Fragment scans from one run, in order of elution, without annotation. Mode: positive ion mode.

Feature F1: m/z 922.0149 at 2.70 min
(159.081 0.012)
(274.178 0.013)
(301.070 0.182)
(301.130 0.018)
(302.073 0.032)
(421.226 0.011)
(489.105 0.011)
(622.025 0.012)
(677.982 0.012)
(789.952 0.032)
(790.004 0.015)
(922.015 1.000)

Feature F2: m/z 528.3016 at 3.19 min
(130.064 0.040)
(169.098 0.047)
(185.164 0.040)
(187.111 0.041)
(201.123 0.727)
(202.126 0.060)
(229.121 0.457)
(229.153 1.000)
(230.130 0.083)
(230.158 0.192)

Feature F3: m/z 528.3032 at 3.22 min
(169.096 0.058)
(183.150 0.050)
(201.124 0.833)
(202.126 0.113)
(229.124 0.416)
(229.154 1.000)
(230.157 0.150)
(300.184 0.059)

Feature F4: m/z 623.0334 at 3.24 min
(125.992 0.057)
(269.937 0.061)
(287.947 0.056)
(289.941 0.091)
(290.926 0.047)
(291.938 0.044)
(309.954 0.041)
(331.952 0.140)
(333.949 0.047)
(351.959 0.103)
(352.944 0.043)
(353.956 0.070)
(373.960 0.050)
(393.970 0.261)
(395.962 0.043)
(413.975 0.167)
(415.968 0.118)
(455.988 0.247)
(457.982 0.075)
(475.996 0.254)
(476.992 0.045)
(477.990 0.442)
(478.988 0.048)
(540.006 1.000)
(541.007 0.134)
(558.016 0.288)
(623.031 0.881)

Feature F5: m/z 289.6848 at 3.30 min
(108.011 0.100)
(110.069 0.053)
(110.104 0.060)
(111.074 0.057)
(112.055 0.056)
(120.082 0.066)
(126.021 1.000)
(130.065 0.055)
(131.086 0.130)
(136.110 0.063)
(148.095 0.048)
(152.080 0.083)
(157.049 0.048)
(172.121 0.065)
(187.101 0.050)
(189.105 0.056)
(191.048 0.065)
(211.016 0.053)
(213.158 0.074)
(219.110 0.059)
(220.882 0.059)
(221.188 0.054)
(221.979 0.051)
(229.145 0.056)
(240.901 0.053)
(249.147 0.063)
(260.229 0.052)
(261.056 0.048)
(266.177 0.053)
(271.135 0.108)
(273.163 0.077)

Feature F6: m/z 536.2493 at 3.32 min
(110.069 0.331)
(114.066 0.053)
(120.087 0.058)
(130.047 0.087)
(136.076 0.210)
(137.086 0.068)
(147.067 0.074)
(166.061 0.101)
(167.050 0.053)
(174.096 0.088)
(192.064 0.050)
(192.097 0.052)
(193.095 0.053)
(201.126 0.059)
(207.106 0.068)
(217.085 0.058)
(218.114 0.055)
(225.092 0.122)
(229.120 0.049)
(234.102 0.048)
(235.117 0.218)
(237.122 1.000)
(245.070 0.049)
(263.135 0.048)
(265.118 0.096)
(272.085 0.050)
(283.149 0.100)
(284.154 0.051)
(320.121 0.080)
(329.131 0.067)
(382.187 0.065)
(400.159 0.078)
(408.676 0.048)
(441.202 0.052)
(477.232 0.050)
(533.177 0.055)

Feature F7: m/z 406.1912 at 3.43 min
(110.070 0.342)
(115.081 0.048)
(119.050 0.045)
(120.061 0.043)
(120.080 0.187)
(135.071 0.047)
(136.076 0.445)
(137.083 0.082)
(138.060 0.069)
(156.077 0.069)
(166.065 0.116)
(174.096 0.111)
(192.103 0.184)
(193.093 0.088)
(199.177 0.045)
(202.086 0.072)
(207.119 0.117)
(208.122 0.047)
(235.066 0.052)
(235.119 0.456)
(236.117 0.048)
(237.122 1.000)
(238.129 0.154)
(257.145 0.061)
(265.118 0.063)
(283.128 0.046)
(285.136 0.168)
(303.145 0.550)
(304.145 0.133)
(313.121 0.070)
(337.174 0.056)
(364.163 0.064)
(366.264 0.078)
(382.184 0.120)
(400.197 0.261)
(401.200 0.055)

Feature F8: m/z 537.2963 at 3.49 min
(104.061 0.059)
(120.079 0.121)
(126.022 0.083)
(136.078 0.066)
(148.040 0.057)
(156.078 0.076)
(163.064 0.061)
(179.138 0.057)
(182.145 0.059)
(183.109 0.063)
(184.062 0.091)
(188.063 0.058)
(215.136 0.062)
(227.107 0.062)
(229.152 0.196)
(231.137 0.059)
(234.082 0.066)
(241.115 0.079)
(247.118 0.083)
(278.094 0.060)
(316.124 0.092)
(317.102 0.067)
(321.151 0.067)
(337.222 0.061)
(355.181 0.067)
(375.659 0.059)
(394.280 0.072)
(412.286 0.476)
(413.246 0.092)
(413.293 0.127)
(442.151 0.073)
(452.131 0.064)
(472.659 0.059)
(502.292 0.077)
(520.278 0.065)
(537.301 1.000)

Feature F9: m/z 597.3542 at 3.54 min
(114.067 0.207)
(120.080 0.057)
(129.098 0.093)
(136.071 0.084)
(140.065 0.061)
(156.081 0.056)
(171.107 0.053)
(181.082 0.060)
(187.125 0.055)
(196.098 0.055)
(199.121 0.052)
(204.074 0.060)
(205.099 0.053)
(215.141 0.082)
(227.114 0.054)
(261.985 0.062)
(269.154 0.072)
(279.122 0.068)
(288.076 0.055)
(290.093 0.076)
(303.163 0.060)
(313.173 0.056)
(336.121 0.056)
(340.215 0.054)
(378.985 0.057)
(422.196 0.067)
(424.213 0.065)
(472.271 0.138)
(472.341 1.000)
(473.224 0.082)
(473.345 0.528)
(474.342 0.056)
(485.192 0.081)
(513.364 0.057)
(533.136 0.055)
(581.308 0.078)

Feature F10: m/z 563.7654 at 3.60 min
(120.078 0.092)
(136.077 0.052)
(156.081 0.050)
(159.094 0.078)
(174.095 0.067)
(189.098 0.050)
(192.096 0.103)
(207.124 0.052)
(212.114 0.050)
(217.080 0.051)
(217.108 0.054)
(235.114 0.232)
(236.113 0.065)
(237.123 1.000)
(238.121 0.090)
(239.146 0.050)
(243.154 0.053)
(245.121 0.104)
(265.115 0.125)
(268.138 0.069)
(282.124 0.055)
(286.145 0.057)
(364.140 0.052)
(369.249 0.052)
(372.240 0.053)
(382.186 0.069)
(383.177 0.055)
(393.207 0.063)
(400.155 0.056)
(421.232 0.054)
(438.224 0.072)
(438.294 0.469)
(439.302 0.141)
(465.265 0.053)
(476.242 0.050)
(497.213 0.090)

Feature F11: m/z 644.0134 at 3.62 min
(145.094 0.169)
(157.100 0.177)
(204.107 0.212)
(210.079 0.172)
(215.109 0.186)
(217.133 0.169)
(227.173 0.205)
(234.148 0.165)
(243.149 0.172)
(260.205 0.167)
(262.141 0.200)
(281.139 0.209)
(290.998 0.193)
(293.200 0.188)
(314.206 0.205)
(340.096 0.158)
(344.952 0.165)
(354.287 0.179)
(361.119 0.162)
(421.210 0.174)
(426.222 0.179)
(491.169 0.169)
(505.829 0.200)
(516.221 0.198)
(522.326 1.000)
(549.218 0.165)
(591.190 0.226)
(642.376 0.195)

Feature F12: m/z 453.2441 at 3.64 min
(114.065 0.071)
(156.080 0.041)
(170.054 0.046)
(173.134 0.069)
(177.101 0.054)
(183.158 0.053)
(185.157 0.047)
(197.132 0.051)
(227.174 0.059)
(229.123 0.047)
(255.210 0.062)
(299.155 0.045)
(355.193 0.050)
(355.272 1.000)
(356.157 0.043)
(356.237 0.080)
(356.276 0.342)
(373.281 0.203)
(374.266 0.059)
(453.248 0.110)

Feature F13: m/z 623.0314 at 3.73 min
(125.990 0.053)
(269.939 0.055)
(287.948 0.065)
(289.943 0.078)
(290.928 0.055)
(291.937 0.062)
(292.921 0.045)
(311.946 0.047)
(329.960 0.046)
(331.954 0.098)
(333.948 0.044)
(351.959 0.112)
(352.949 0.051)
(353.955 0.053)
(373.965 0.056)
(391.971 0.041)
(393.970 0.259)
(395.958 0.042)
(413.975 0.192)
(415.972 0.147)
(455.985 0.208)
(457.980 0.084)
(475.993 0.288)
(477.991 0.422)
(478.988 0.067)
(540.006 1.000)
(541.010 0.120)
(558.019 0.354)
(559.021 0.044)
(623.033 0.894)

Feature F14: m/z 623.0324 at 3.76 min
(125.991 0.057)
(247.934 0.042)
(269.935 0.056)
(287.949 0.048)
(289.940 0.064)
(290.928 0.042)
(291.940 0.050)
(329.962 0.052)
(331.955 0.120)
(333.947 0.049)
(351.963 0.101)
(353.955 0.066)
(373.969 0.043)
(393.972 0.253)
(395.970 0.048)
(413.977 0.165)
(415.975 0.152)
(455.983 0.194)
(457.983 0.073)
(475.992 0.215)
(477.990 0.374)
(540.006 1.000)
(541.009 0.125)
(558.019 0.347)
(559.023 0.062)
(623.035 0.863)

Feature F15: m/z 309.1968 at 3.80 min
(110.077 0.040)
(114.066 0.050)
(149.133 0.057)
(171.112 0.051)
(173.117 0.045)
(179.150 0.057)
(184.107 0.045)
(219.137 0.051)
(229.036 0.044)
(235.221 0.091)
(250.192 1.000)
(251.158 0.046)
(251.197 0.076)
(262.200 0.054)
(264.242 0.044)
(272.206 0.055)
(290.209 0.150)
(291.210 0.061)

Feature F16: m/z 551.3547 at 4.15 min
(98.100 0.043)
(114.052 0.059)
(116.071 0.071)
(121.051 0.042)
(129.106 0.069)
(166.042 0.044)
(174.130 0.041)
(184.072 0.257)
(185.078 0.060)
(189.126 0.047)
(211.142 0.040)
(219.064 0.082)
(229.109 0.040)
(239.082 0.072)
(258.105 0.044)
(325.241 0.041)
(375.098 0.059)
(375.178 1.000)
(376.165 0.240)
(377.194 0.078)
(390.237 0.044)
(411.210 0.044)
(432.303 0.051)
(438.196 0.041)
(453.117 0.041)
(551.349 0.560)

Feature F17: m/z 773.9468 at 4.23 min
(337.251 0.166)
(338.255 0.041)
(462.266 1.000)
(463.269 0.293)
(464.268 0.094)
(480.276 0.427)
(481.279 0.123)
(498.286 0.285)
(499.291 0.080)
(516.298 0.106)

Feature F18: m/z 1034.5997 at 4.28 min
(337.251 0.137)
(462.266 1.000)
(463.270 0.328)
(464.267 0.100)
(480.276 0.538)
(481.280 0.178)
(482.277 0.054)
(498.287 0.332)
(499.289 0.108)
(516.297 0.127)
(517.302 0.043)
(1031.594 0.059)
(1032.596 0.041)

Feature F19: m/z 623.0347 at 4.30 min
(269.937 0.056)
(287.947 0.040)
(289.942 0.077)
(290.928 0.051)
(291.939 0.044)
(331.954 0.116)
(351.960 0.094)
(353.956 0.044)
(373.963 0.047)
(393.970 0.238)
(395.969 0.045)
(413.974 0.144)
(415.971 0.136)
(455.986 0.224)
(457.982 0.075)
(475.994 0.226)
(477.989 0.387)
(478.984 0.053)
(540.005 1.000)
(541.007 0.117)
(558.017 0.318)
(623.033 0.941)

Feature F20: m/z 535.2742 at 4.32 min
(126.021 0.083)
(148.004 0.327)
(208.062 0.065)
(209.135 0.047)
(227.144 0.084)
(319.241 0.097)
(337.252 0.398)
(338.251 0.102)
(395.255 0.220)
(413.262 0.202)
(462.265 1.000)
(463.271 0.347)
(464.271 0.091)
(480.280 0.128)
(481.276 0.086)
(484.247 0.347)
(500.213 0.162)
(502.257 0.355)
(518.225 0.102)
(519.227 0.042)
(520.266 0.203)

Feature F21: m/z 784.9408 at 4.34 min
(171.110 0.050)
(184.073 0.127)
(187.140 0.088)
(228.185 0.052)
(229.145 0.053)
(337.229 0.137)
(337.256 0.118)
(365.138 0.055)
(394.203 0.063)
(413.259 0.108)
(462.257 1.000)
(463.221 0.086)
(463.273 0.193)
(464.273 0.123)
(480.274 0.355)
(481.278 0.092)
(482.257 0.086)
(484.215 0.051)
(484.263 0.071)
(498.277 0.190)
(499.282 0.067)
(502.256 0.078)
(516.278 0.061)
(520.257 0.182)
(521.286 0.053)
(524.311 0.069)
(538.195 0.100)
(538.279 0.931)
(539.267 0.257)
(540.287 0.156)
(554.170 0.054)
(554.247 0.140)
(555.250 0.065)
(560.273 0.141)
(603.065 0.051)
(644.020 0.055)

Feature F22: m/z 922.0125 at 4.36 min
(209.131 0.043)
(319.245 0.041)
(337.252 0.151)
(338.259 0.040)
(462.265 0.762)
(463.269 0.135)
(464.279 0.058)
(480.272 0.185)
(481.290 0.064)
(498.277 0.114)
(516.299 0.057)
(554.174 0.037)
(554.250 0.151)
(555.258 0.045)
(560.243 0.045)
(922.012 1.000)

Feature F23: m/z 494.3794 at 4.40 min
(99.046 0.165)
(126.006 0.118)
(128.051 0.088)
(128.074 0.156)
(129.072 0.168)
(159.118 0.228)
(161.133 0.085)
(169.105 0.112)
(170.104 0.066)
(173.094 0.069)
(184.063 0.095)
(185.129 0.081)
(195.120 0.070)
(197.124 0.070)
(201.162 0.082)
(207.116 0.066)
(208.061 0.253)
(209.131 0.322)
(213.157 0.068)
(213.171 0.083)
(225.129 0.123)
(225.166 0.068)
(227.141 0.101)
(227.178 0.104)
(237.158 0.109)
(309.186 0.083)
(319.238 0.131)
(332.214 0.086)
(337.255 0.445)
(355.262 0.131)
(399.296 0.130)
(435.306 0.196)
(462.255 0.129)
(491.361 0.070)
(492.301 0.070)
(494.385 1.000)

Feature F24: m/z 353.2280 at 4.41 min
(95.078 0.067)
(107.084 0.064)
(113.039 0.058)
(117.079 0.066)
(120.083 0.050)
(131.087 0.056)
(137.015 0.041)
(145.103 0.049)
(147.109 0.041)
(149.021 0.074)
(149.066 0.050)
(149.135 0.072)
(157.094 0.056)
(159.117 0.122)
(161.129 0.057)
(167.069 0.056)
(173.091 0.057)
(183.024 0.044)
(184.076 0.085)
(185.133 0.053)
(195.074 0.055)
(195.098 0.085)
(199.068 0.053)
(199.134 0.062)
(211.142 0.058)
(212.137 0.045)
(213.165 0.141)
(214.152 0.042)
(215.177 0.052)
(235.145 0.043)
(241.195 0.058)
(243.032 0.047)
(243.141 0.048)
(245.154 0.054)
(297.211 0.045)
(353.225 1.000)

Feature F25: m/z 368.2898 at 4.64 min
(107.084 0.084)
(133.101 0.056)
(144.086 0.065)
(145.100 0.074)
(147.120 0.104)
(151.110 0.208)
(163.114 0.078)
(169.099 0.079)
(182.121 0.087)
(189.122 0.077)
(194.094 0.064)
(197.135 0.085)
(199.142 0.065)
(207.120 0.056)
(207.143 0.068)
(209.127 0.058)
(209.150 0.056)
(211.146 0.099)
(221.095 0.054)
(223.137 0.064)
(229.151 0.064)
(231.212 0.099)
(240.168 0.056)
(241.159 0.101)
(243.184 0.063)
(251.181 0.067)
(260.204 0.056)
(277.214 0.418)
(278.207 0.089)
(285.180 0.063)
(295.227 1.000)
(296.229 0.130)
(335.225 0.055)
(339.216 0.068)
(353.245 0.151)
(368.288 0.087)

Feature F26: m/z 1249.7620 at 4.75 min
(464.282 0.441)
(465.289 0.148)
(466.282 0.043)
(482.294 0.378)
(483.298 0.107)
(500.304 1.000)
(501.306 0.283)
(502.306 0.092)
(999.606 0.462)
(1000.609 0.246)
(1001.612 0.127)
(1002.601 0.048)

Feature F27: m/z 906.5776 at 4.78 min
(339.265 0.061)
(464.281 1.000)
(465.286 0.352)
(466.279 0.071)
(482.291 0.138)
(483.301 0.042)
(500.302 0.070)

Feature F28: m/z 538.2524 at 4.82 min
(148.004 0.036)
(184.073 0.625)
(185.075 0.054)
(502.222 0.115)
(503.233 0.055)
(520.241 0.316)
(521.246 0.072)
(522.240 0.026)
(538.253 1.000)

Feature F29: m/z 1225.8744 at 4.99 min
(355.261 0.433)
(356.267 0.123)
(373.272 1.000)
(374.275 0.273)
(391.281 0.085)
(799.573 0.070)
(817.585 0.201)
(818.589 0.100)

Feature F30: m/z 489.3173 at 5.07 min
(105.069 0.054)
(116.072 0.051)
(124.086 0.066)
(139.081 0.049)
(167.037 0.072)
(173.126 0.048)
(184.073 0.116)
(215.188 0.057)
(219.209 0.047)
(261.224 0.052)
(262.138 0.054)
(272.136 0.055)
(335.386 0.053)
(340.274 0.050)
(351.152 0.053)
(354.253 0.075)
(355.245 0.069)
(398.225 0.049)
(407.189 0.053)
(411.179 0.097)
(413.283 0.059)
(427.325 0.070)
(431.189 0.062)
(431.242 0.085)
(431.276 0.216)
(432.248 0.059)
(432.289 0.117)
(433.242 0.050)
(453.227 0.055)
(453.257 0.059)
(458.250 0.048)
(465.252 0.061)
(467.244 0.068)
(472.277 0.049)
(487.301 0.078)
(489.319 1.000)

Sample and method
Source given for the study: animalia
MS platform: maXis
Preparation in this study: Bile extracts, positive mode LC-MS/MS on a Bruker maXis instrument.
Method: positive mode LC-MS/MS, maXis
Material: bile
Data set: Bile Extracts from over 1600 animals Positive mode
